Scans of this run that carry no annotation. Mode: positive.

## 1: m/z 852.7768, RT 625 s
549.4872 (7), 551.4985 (11), 552.5000 (5), 553.5049 (10), 554.5156 (10), 575.5033 (11), 577.5104 (16), 578.5139 (20), 579.5159 (15), 852.7833 (100)

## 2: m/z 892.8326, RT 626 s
88.1136 (16), 323.1022 (4), 591.3719 (6), 815.6154 (8), 827.6630 (19), 845.6650 (12), 857.7101 (16), 857.7428 (7), 875.7419 (9), 892.8250 (100)

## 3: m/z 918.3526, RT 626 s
611.9132 (6), 612.8861 (34), 613.8917 (100), 614.8996 (34), 615.5169 (8), 615.7086 (2), 615.8980 (8), 915.4017 (5), 918.3507 (69)

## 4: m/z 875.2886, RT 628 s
263.2372 (3), 575.5037 (100), 576.5076 (34), 577.5182 (97), 578.5233 (33), 601.5195 (93), 602.5242 (35), 603.5341 (6), 857.7592 (12), 858.7639 (8)

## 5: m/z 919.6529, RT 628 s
612.8878 (11), 613.8907 (74), 614.8945 (100), 615.9029 (20), 916.3979 (3)

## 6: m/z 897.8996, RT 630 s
184.0687 (29), 576.5144 (34), 577.5162 (25), 579.5491 (38), 600.5004 (77), 810.6041 (40), 810.6342 (60), 862.7191 (93), 880.7516 (83), 897.9055 (100)

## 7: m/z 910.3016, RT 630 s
601.5191 (5), 603.5344 (4), 605.8417 (17), 606.8475 (17), 607.8539 (18), 608.8591 (16), 609.8629 (13), 610.8713 (9), 611.8817 (6), 910.3007 (100)

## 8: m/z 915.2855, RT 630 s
609.8663 (13), 610.8723 (94), 611.8789 (100), 612.8853 (70), 613.8913 (29), 614.8947 (4), 912.4023 (3)

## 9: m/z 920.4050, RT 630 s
612.8867 (3), 613.8924 (36), 614.8955 (87), 615.8979 (100), 616.9039 (5)

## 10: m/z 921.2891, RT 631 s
612.8909 (3), 613.8913 (19), 614.8938 (63), 615.8986 (100), 616.9004 (87), 617.9050 (3), 632.8537 (3), 633.8599 (2), 918.3239 (3)

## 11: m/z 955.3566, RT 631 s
59.0626 (5), 615.9042 (5), 616.9012 (3), 650.6462 (3), 919.8628 (9), 921.2891 (11), 936.8798 (3), 937.8749 (3), 938.7858 (2), 955.3496 (100)

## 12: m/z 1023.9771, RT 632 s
88.1135 (6), 369.3592 (2), 620.4221 (1), 620.4599 (1), 632.6369 (11), 918.8368 (1), 936.8909 (2), 1006.8005 (1), 1020.7268 (1), 1023.9781 (100)

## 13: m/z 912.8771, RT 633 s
264.2681 (20), 591.5318 (24), 608.8602 (27), 609.8653 (30), 610.8718 (26), 611.8781 (18), 614.6235 (15), 630.6176 (20), 632.6313 (100), 894.8610 (52)

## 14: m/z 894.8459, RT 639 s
88.1130 (17), 369.3579 (3), 575.4941 (3), 829.6525 (4), 847.6655 (5), 847.6837 (3), 859.7109 (5), 877.7167 (5), 877.7590 (6), 894.8408 (100)

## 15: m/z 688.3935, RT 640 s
161.1307 (5), 313.2911 (3), 319.2358 (14), 369.3346 (7), 369.3548 (100), 369.3785 (11), 370.3443 (11), 483.3524 (17), 483.3866 (21)

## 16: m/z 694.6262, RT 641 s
369.3564 (10), 370.3545 (62), 371.3595 (92), 372.3605 (63), 373.3666 (24), 407.2617 (5), 579.5347 (100), 677.5312 (5), 677.6120 (7), 694.6267 (52)

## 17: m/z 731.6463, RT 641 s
59.0635 (21), 184.0740 (2), 327.2477 (1), 731.6423 (100)

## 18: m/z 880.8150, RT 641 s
577.5156 (16), 578.5190 (9), 579.5291 (19), 580.5309 (16), 581.5370 (14), 603.5368 (10), 605.5490 (9), 606.5460 (11), 607.5522 (8), 880.8141 (100)

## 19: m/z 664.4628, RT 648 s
295.2276 (16), 369.3573 (100), 370.3548 (36), 496.2635 (18), 552.3132 (20), 608.3804 (13), 647.5491 (35), 647.6188 (24), 647.6583 (24), 664.4565 (100)

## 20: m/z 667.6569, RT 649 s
135.1170 (2), 147.1167 (3), 161.1325 (3), 243.2108 (2), 369.3517 (73), 370.3553 (100)

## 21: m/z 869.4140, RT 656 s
579.5321 (21), 580.5389 (75), 581.5421 (100), 582.5444 (39)

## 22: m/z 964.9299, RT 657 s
88.1135 (2), 114.0917 (1), 116.1443 (52), 369.3457 (2), 370.3430 (1), 579.5406 (2), 580.5488 (1), 656.4978 (3), 845.7305 (2), 964.9221 (100)

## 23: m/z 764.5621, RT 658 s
102.1293 (100), 184.0724 (13), 369.3488 (20), 491.3612 (19), 491.3784 (8), 579.5329 (68), 579.5576 (13), 747.3217 (19), 747.5242 (14), 747.5801 (19)

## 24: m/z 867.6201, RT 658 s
253.2527 (3), 578.6752 (3), 579.5330 (84), 580.5365 (100), 865.0227 (4)

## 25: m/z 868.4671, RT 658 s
579.5342 (38), 580.5386 (100), 581.5417 (69)

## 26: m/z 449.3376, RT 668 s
59.0621 (100), 102.1308 (15), 449.3391 (30)

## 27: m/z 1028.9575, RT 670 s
88.1136 (9), 370.3590 (1), 634.9401 (4), 635.9359 (14), 636.9443 (6), 761.0072 (1), 762.0332 (3), 998.7715 (1), 1016.8680 (2), 1028.9604 (100)

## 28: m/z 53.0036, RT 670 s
53.0058 (100)

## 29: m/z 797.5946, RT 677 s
369.2319 (10), 369.3533 (79), 523.4667 (15), 524.4753 (13), 737.5750 (43), 737.5981 (10), 746.5137 (8), 755.5825 (7), 755.6052 (17), 797.5967 (100)

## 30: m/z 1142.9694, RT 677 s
369.3492 (11), 427.3538 (4), 429.3717 (100), 445.3660 (68), 739.5750 (6), 1089.9200 (7), 1107.9259 (19), 1124.9409 (7), 1125.9407 (49), 1142.9611 (62)

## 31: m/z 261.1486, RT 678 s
98.9748 (100), 99.9798 (30), 140.0016 (19), 141.0026 (27), 158.9940 (14), 159.0319 (15), 159.9999 (16), 160.0343 (28), 177.0063 (12), 201.0955 (21)

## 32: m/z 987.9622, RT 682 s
576.5073 (35), 601.5169 (27), 602.5208 (45), 604.5386 (38), 687.6306 (41), 688.6306 (83), 689.6439 (46), 690.6475 (100), 714.6448 (46), 970.8849 (30)

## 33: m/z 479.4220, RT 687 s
88.1133 (100), 89.1164 (23)

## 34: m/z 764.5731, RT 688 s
102.1280 (10), 184.0719 (2), 413.2639 (1), 579.5314 (12), 617.1950 (1), 729.7757 (2), 747.5866 (1), 747.8009 (1), 762.1276 (1), 764.5757 (100)

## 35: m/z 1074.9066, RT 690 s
161.0956 (4), 203.1064 (8), 369.3521 (4), 473.3985 (19), 529.4622 (46), 545.4553 (14), 997.7917 (11), 1027.8467 (10), 1057.8777 (2), 1074.9087 (100)

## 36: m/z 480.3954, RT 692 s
88.1134 (100), 89.1169 (32), 90.1211 (5), 102.1289 (3), 297.0825 (2), 355.0670 (4), 403.3585 (4), 445.3741 (4), 463.3777 (9), 480.3951 (77)

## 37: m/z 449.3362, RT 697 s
59.0630 (98), 102.1291 (6), 318.9861 (9), 449.3378 (100)

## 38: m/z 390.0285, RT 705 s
88.1117 (27), 102.1261 (22), 181.0165 (31), 223.0639 (19), 263.2376 (24), 329.9656 (18), 346.0227 (16), 349.0700 (18), 355.0674 (16), 355.2874 (100)

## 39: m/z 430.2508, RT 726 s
88.1134 (83), 163.1113 (17), 165.0909 (87), 166.0943 (49), 177.0903 (13), 191.1061 (12), 205.1227 (15), 384.3330 (13), 412.3636 (11), 430.2510 (100)

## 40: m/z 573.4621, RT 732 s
59.0625 (20), 88.1116 (2), 182.1923 (3), 414.2736 (2), 415.2725 (3), 513.1797 (1), 513.2053 (9), 513.2629 (1), 538.5015 (3), 573.4642 (100)

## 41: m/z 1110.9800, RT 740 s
369.3508 (23), 429.3728 (31), 553.4951 (2), 663.5689 (6), 725.6060 (8), 1075.9385 (32), 1093.9502 (100), 1110.9741 (95)

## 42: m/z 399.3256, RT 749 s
173.0956 (6), 256.9652 (17), 296.2946 (5), 299.1617 (4), 338.9675 (45), 339.1544 (7), 356.9780 (6), 381.3158 (24), 382.3669 (4), 399.3252 (100)

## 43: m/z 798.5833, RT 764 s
113.1316 (2), 149.0227 (20), 167.0325 (6), 261.1501 (4), 279.1591 (8), 391.2836 (100), 408.3138 (3), 798.5847 (19)

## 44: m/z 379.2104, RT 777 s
149.0232 (44), 214.9539 (100), 232.9640 (11), 256.9638 (22), 256.9982 (8), 258.9650 (37), 261.1462 (16), 276.9760 (14), 300.8833 (8), 318.9868 (8)

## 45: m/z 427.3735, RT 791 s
88.1141 (26), 102.1287 (37), 139.1121 (35), 185.1171 (100), 203.1252 (37), 262.9801 (93), 315.2501 (41), 324.3294 (69), 344.9899 (68), 366.9938 (26)

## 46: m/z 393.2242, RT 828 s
71.0876 (5), 149.0232 (100), 150.0263 (90), 151.0284 (53), 167.0345 (13), 168.0365 (15), 169.0392 (9), 272.9393 (4), 280.1625 (7), 281.1640 (11)

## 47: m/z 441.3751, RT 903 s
59.0653 (5), 88.1122 (40), 298.9494 (5), 321.2087 (11), 339.0090 (5), 364.1944 (5), 380.9572 (19), 381.2371 (7), 383.3105 (13), 441.3749 (100)

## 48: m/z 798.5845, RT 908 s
113.1313 (2), 149.0230 (21), 167.0336 (6), 261.1476 (4), 279.1584 (9), 391.2842 (100), 408.3119 (3), 798.5838 (17)

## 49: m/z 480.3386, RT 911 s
88.1131 (100), 89.1161 (37), 90.1196 (4), 102.1280 (5), 223.0658 (4), 281.0481 (3), 445.3703 (6), 463.3774 (12), 480.3342 (12)

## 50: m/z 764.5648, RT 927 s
102.1280 (11), 184.0744 (1), 579.5344 (16), 617.1790 (2), 764.5723 (100)

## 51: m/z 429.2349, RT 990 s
88.1129 (3), 89.1154 (1), 102.1267 (3), 128.9532 (1), 165.0881 (3), 309.1772 (1), 368.9820 (1), 369.1928 (3), 383.3319 (23), 429.2400 (100)

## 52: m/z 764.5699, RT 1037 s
102.1283 (13), 184.0736 (1), 579.5334 (14), 617.1732 (2), 764.5698 (100)

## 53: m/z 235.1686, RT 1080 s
57.0730 (3), 98.9757 (8), 123.0440 (2), 157.0170 (4), 174.9365 (1), 179.1071 (12), 192.8778 (6), 210.8981 (2), 218.1089 (11), 235.1677 (100)

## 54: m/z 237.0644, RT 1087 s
88.1149 (5), 98.9756 (100), 116.9680 (12), 116.9852 (6), 158.9957 (49), 159.0328 (30), 177.0080 (12), 177.0432 (13), 195.0339 (11), 219.0530 (12)

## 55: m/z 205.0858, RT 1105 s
84.9949 (46), 103.0070 (79), 118.0868 (100), 121.0174 (18), 145.0100 (23), 145.0200 (16), 145.0530 (39), 163.0664 (25), 186.8905 (15), 205.0829 (13)

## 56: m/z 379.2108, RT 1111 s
149.0236 (15), 154.9330 (7), 172.9426 (14), 214.9533 (100), 232.9646 (16), 256.9648 (25), 257.0005 (9), 258.9578 (24), 274.9768 (7), 275.0105 (12)

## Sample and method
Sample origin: Rattus norvegicus
Time: 52 weeks of diet
Material: plasma
Genotype: high capacity runner
Method: reversed phase LC-QTOF
Treatment: caloric restriction 40%
Feeding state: Fed
Title: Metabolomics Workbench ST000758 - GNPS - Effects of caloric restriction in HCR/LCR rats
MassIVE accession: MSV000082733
